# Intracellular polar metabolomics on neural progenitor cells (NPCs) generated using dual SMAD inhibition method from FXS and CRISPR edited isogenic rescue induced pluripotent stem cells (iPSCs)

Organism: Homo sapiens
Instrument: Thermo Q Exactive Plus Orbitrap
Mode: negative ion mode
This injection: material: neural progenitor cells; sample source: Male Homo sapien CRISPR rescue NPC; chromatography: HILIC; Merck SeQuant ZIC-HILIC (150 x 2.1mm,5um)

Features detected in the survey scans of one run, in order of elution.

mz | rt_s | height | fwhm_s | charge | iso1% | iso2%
188.093 | 242 | 1.9e5 | 20 | - | - | -
118.003 | 242 | 1.8e5 | 34 | - | - | -
104.024 | 242 | 1.6e5 | 39 | - | - | -
252.100 | 242 | 1.4e5 | 10 | - | - | -
217.072 | 242 | 1.3e5 | 92 | - | - | -
180.077 | 242 | 1.3e5 | 36 | - | - | -
84.027 | 242 | 1.2e5 | 43 | - | - | -
172.051 | 242 | 1.2e5 | 6 | - | - | -
207.088 | 242 | 1.2e5 | 27 | - | - | -
158.054 | 242 | 1.1e5 | 9 | - | - | -
126.030 | 242 | 1.0e5 | 6 | - | - | -
153.066 | 242 | 9.8e4 | 46 | - | - | -
119.043 | 242 | 9.5e4 | 7 | - | - | -
154.050 | 242 | 8.5e4 | 22 | - | - | -
84.044 | 242 | 8.2e4 | 29 | - | - | -
296.127 | 242 | 7.1e4 | 7 | - | - | -
139.014 | 242 | 7.1e4 | 7 | - | - | -
270.111 | 242 | 6.9e4 | 7 | - | - | -
134.972 | 244 | 7.3e4 | 10 | - | - | -
370.869 | 245 | 8.2e4 | 51 | - | - | -
115.002 | 246 | 6.2e5 | 115 | - | - | -
155.946 | 246 | 2.5e5 | 109 | - | - | -
293.891 | 246 | 8.6e4 | 61 | - | - | -
156.066 | 246 | 6.8e4 | 16 | - | - | -
310.902 | 247 | 2.8e5 | 60 | - | - | -
234.921 | 247 | 1.2e5 | 66 | - | - | -
173.957 | 248 | 6.2e5 | 105 | 1 | 13 | -
174.954 | 248 | 3.9e5 | 103 | - | - | -
208.934 | 248 | 2.5e5 | 79 | - | - | -
156.943 | 248 | 1.7e5 | 105 | - | - | -
286.912 | 248 | 1.4e5 | 72 | - | - | -
210.931 | 248 | 1.3e5 | 57 | - | - | -
90.026 | 248 | 7.9e4 | 7 | - | - | -
143.070 | 248 | 6.9e4 | 16 | - | - | -
292.892 | 249 | 4.2e5 | 63 | - | - | -
313.931 | 249 | 7.5e4 | 17 | - | - | -
311.902 | 249 | 7.5e4 | 27 | - | - | -
157.013 | 251 | 9.5e4 | 79 | - | - | -
134.972 | 251 | 8.3e4 | 6 | - | - | -
84.942 | 252 | 8.3e4 | 6 | - | - | -
157.086 | 252 | 7.9e4 | 29 | - | - | -
220.101 | 254 | 2.6e5 | 17 | - | - | -
201.088 | 254 | 1.4e5 | 36 | - | - | -
123.901 | 254 | 1.1e5 | 153 | - | - | -
122.054 | 254 | 1.0e5 | 23 | - | - | -
212.057 | 254 | 9.2e4 | 16 | - | - | -
94.003 | 255 | 3.4e5 | 10 | - | - | -
151.061 | 255 | 1.9e5 | 10 | - | - | -
176.082 | 255 | 1.9e5 | 62 | - | - | -
72.992 | 255 | 1.7e5 | 106 | - | - | -
79.029 | 255 | 1.5e5 | 32 | - | - | -
100.003 | 255 | 1.3e5 | 16 | - | - | -
207.088 | 255 | 9.4e4 | 9 | - | - | -
94.982 | 255 | 8.7e4 | 10 | - | - | -
187.097 | 255 | 8.5e4 | 17 | - | - | -
149.054 | 255 | 8.4e4 | 10 | - | - | -
221.104 | 255 | 7.8e4 | 19 | - | - | -
220.084 | 255 | 7.7e4 | 5 | - | - | -
305.978 | 256 | 8.5e4 | 11 | - | - | -
94.971 | 258 | 6.5e5 | 10 | - | - | -
132.011 | 258 | 2.6e5 | 11 | - | - | -
514.285 | 258 | 1.0e5 | 4 | 1 | 34 | -
249.055 | 258 | 9.7e4 | 21 | - | - | -
103.002 | 259 | 8.0e4 | 17 | - | - | -
180.077 | 261 | 8.9e4 | 27 | - | - | -
127.002 | 261 | 7.5e4 | 6 | - | - | -
218.205 | 262 | 1.0e5 | 10 | - | - | -
158.054 | 262 | 9.8e4 | 26 | - | - | -
178.072 | 262 | 9.5e4 | 21 | - | - | -
74.992 | 262 | 8.9e4 | 19 | - | - | -
187.073 | 262 | 8.8e4 | 20 | - | - | -
189.089 | 262 | 8.7e4 | 9 | - | - | -
186.041 | 262 | 7.7e4 | 20 | - | - | -
229.072 | 262 | 7.5e4 | 122 | - | - | -
121.059 | 262 | 7.3e4 | 6 | - | - | -
240.085 | 264 | 4.0e5 | 25 | - | - | -
218.113 | 264 | 3.3e5 | 14 | - | - | -
218.088 | 264 | 1.3e5 | 9 | - | - | -
254.080 | 264 | 1.1e5 | 24 | - | - | -
189.041 | 264 | 9.0e4 | 16 | - | - | -
139.039 | 264 | 8.9e4 | 36 | - | - | -
155.001 | 264 | 8.5e4 | 9 | - | - | -
197.057 | 264 | 8.2e4 | 7 | - | - | -
429.191 | 264 | 7.6e4 | 25 | - | - | -
530.280 | 264 | 7.5e4 | 27 | - | - | -
218.001 | 265 | 1.2e5 | 14 | - | - | -
103.002 | 265 | 9.5e4 | 6 | - | - | -
215.093 | 265 | 9.5e4 | 20 | - | - | -
187.081 | 265 | 7.2e4 | 6 | - | - | -
85.028 | 266 | 4.8e5 | 70 | - | - | -
139.003 | 266 | 1.2e5 | 175 | - | - | -
140.045 | 266 | 9.9e4 | 6 | - | - | -
190.061 | 266 | 9.7e4 | 37 | - | - | -
217.073 | 266 | 8.2e4 | 11 | - | - | -
219.088 | 266 | 7.8e4 | 26 | - | - | -
154.050 | 266 | 7.2e4 | 10 | - | - | -
172.070 | 268 | 1.3e5 | 36 | - | - | -
136.998 | 268 | 1.2e5 | 156 | - | - | -
394.065 | 268 | 1.0e5 | 30 | - | - | -
445.200 | 268 | 8.6e4 | 14 | 1 | 22 | -
170.046 | 268 | 8.0e4 | 17 | - | - | -
104.024 | 268 | 7.3e4 | 6 | - | - | -
155.045 | 268 | 7.1e4 | 6 | - | - | -
188.082 | 268 | 7.1e4 | 7 | - | - | -
322.077 | 268 | 3.3e5 | 21 | - | - | -
459.197 | 269 | 4.7e5 | 16 | 1 | 20 | 4
219.100 | 269 | 2.5e5 | 20 | - | - | -
318.029 | 269 | 1.9e5 | 21 | 1 | 13 | -
262.067 | 269 | 9.1e4 | 25 | - | - | -
321.081 | 269 | 8.3e4 | 19 | - | - | -
281.099 | 271 | 1.9e5 | 24 | - | - | -
400.054 | 271 | 1.9e5 | 20 | - | - | -
208.975 | 271 | 1.3e5 | 13 | - | - | -
456.235 | 271 | 6.9e4 | 26 | - | - | -
120.065 | 272 | 5.7e5 | 56 | - | - | -
218.207 | 272 | 1.2e5 | 14 | - | - | -
108.032 | 272 | 9.7e4 | 19 | - | - | -
165.018 | 272 | 8.0e4 | 16 | - | - | -
218.138 | 272 | 7.6e4 | 9 | - | - | -
139.014 | 272 | 6.9e4 | 11 | - | - | -
218.094 | 274 | 4.7e5 | 23 | - | - | -
243.081 | 274 | 2.1e5 | 19 | - | - | -
218.069 | 274 | 1.0e5 | 7 | - | - | -
122.071 | 274 | 9.7e4 | 59 | - | - | -
180.041 | 274 | 9.3e4 | 23 | - | - | -
143.070 | 274 | 7.6e4 | 37 | - | - | -
84.950 | 275 | 3.1e5 | 11 | - | - | -
218.083 | 275 | 1.3e5 | 14 | - | - | -
116.070 | 275 | 1.0e5 | 203 | - | - | -
171.077 | 275 | 8.4e4 | 36 | - | - | -
89.042 | 275 | 7.9e4 | 27 | - | - | -
74.992 | 276 | 1.3e5 | 10 | - | - | -
452.036 | 276 | 1.2e5 | 33 | - | - | -
197.092 | 278 | 7.3e4 | 34 | - | - | -
133.051 | 279 | 5.9e5 | 6 | - | - | -
470.046 | 279 | 4.5e5 | 33 | 1 | 24 | -
148.006 | 279 | 1.4e5 | 17 | - | - | -
138.055 | 279 | 9.0e4 | 46 | - | - | -
218.082 | 279 | 7.3e4 | 6 | - | - | -
175.024 | 279 | 7.3e4 | 11 | - | - | -
109.028 | 281 | 1.1e5 | 72 | - | - | -
104.024 | 281 | 9.0e4 | 14 | - | - | -
94.982 | 281 | 8.8e4 | 7 | - | - | -
95.060 | 281 | 7.6e4 | 7 | - | - | -
115.050 | 281 | 7.2e4 | 6 | - | - | -
156.066 | 282 | 7.3e4 | 19 | - | - | -
181.050 | 285 | 7.6e5 | 16 | 1 | 10 | -
103.002 | 285 | 1.2e5 | 27 | - | - | -
195.905 | 285 | 1.2e5 | 44 | - | - | -
163.039 | 285 | 8.2e4 | 9 | - | - | -
117.927 | 285 | 7.1e4 | 13 | - | - | -
137.986 | 285 | 7.0e4 | 17 | - | - | -
216.088 | 286 | 7.2e5 | 23 | - | - | -
144.029 | 286 | 2.8e5 | 22 | - | - | -
243.062 | 286 | 1.6e5 | 17 | - | - | -
144.066 | 286 | 1.5e5 | 26 | - | - | -
94.982 | 286 | 1.0e5 | 6 | - | - | -
136.014 | 286 | 8.4e4 | 26 | - | - | -
178.017 | 288 | 1.2e5 | 17 | - | - | -
150.055 | 289 | 7.9e4 | 13 | - | - | -
190.072 | 291 | 4.2e5 | 23 | - | - | -
147.044 | 291 | 2.5e5 | 16 | - | - | -
115.029 | 291 | 1.4e5 | 9 | - | - | -
165.041 | 291 | 8.6e4 | 33 | - | - | -
195.067 | 291 | 7.2e4 | 7 | - | - | -
338.037 | 291 | 6.8e5 | 13 | 1 | 17 | 7
351.133 | 291 | 2.3e5 | 11 | 1 | 20 | -
89.013 | 292 | 2.2e5 | 27 | - | - | -
199.073 | 292 | 2.0e5 | 34 | - | - | -
94.989 | 292 | 1.9e5 | 16 | - | - | -
169.051 | 292 | 1.7e5 | 33 | - | - | -
140.045 | 292 | 1.4e5 | 26 | - | - | -
187.073 | 292 | 1.2e5 | 19 | - | - | -
217.073 | 292 | 1.1e5 | 20 | - | - | -
219.088 | 292 | 9.4e4 | 14 | - | - | -
154.061 | 292 | 8.9e4 | 7 | - | - | -
187.097 | 292 | 8.6e4 | 17 | - | - | -
220.083 | 292 | 8.3e4 | 5 | - | - | -
190.061 | 292 | 8.3e4 | 7 | - | - | -
250.085 | 292 | 7.0e4 | 4 | - | - | -
179.034 | 292 | 7.0e4 | 50 | - | - | -
411.090 | 292 | 7.8e4 | 28 | - | - | -
103.998 | 294 | 9.5e4 | 29 | - | - | -
416.015 | 294 | 7.8e4 | 13 | 1 | 17 | -
208.934 | 295 | 3.1e5 | 32 | - | - | -
76.003 | 297 | 2.7e5 | 20 | - | - | -
94.003 | 297 | 2.4e5 | 26 | - | - | -
191.093 | 297 | 1.6e5 | 29 | - | - | -
210.931 | 297 | 1.5e5 | 26 | - | - | -
104.024 | 297 | 1.1e5 | 10 | - | - | -
218.068 | 297 | 1.1e5 | 24 | - | - | -
137.046 | 297 | 1.0e5 | 10 | - | - | -
172.070 | 297 | 9.9e4 | 14 | - | - | -
115.050 | 297 | 9.4e4 | 33 | - | - | -
137.071 | 297 | 9.2e4 | 42 | - | - | -
215.093 | 297 | 8.9e4 | 16 | - | - | -
100.003 | 297 | 8.6e4 | 29 | - | - | -
95.060 | 297 | 8.4e4 | 16 | - | - | -
189.041 | 297 | 8.1e4 | 6 | - | - | -
94.040 | 297 | 8.1e4 | 23 | - | - | -
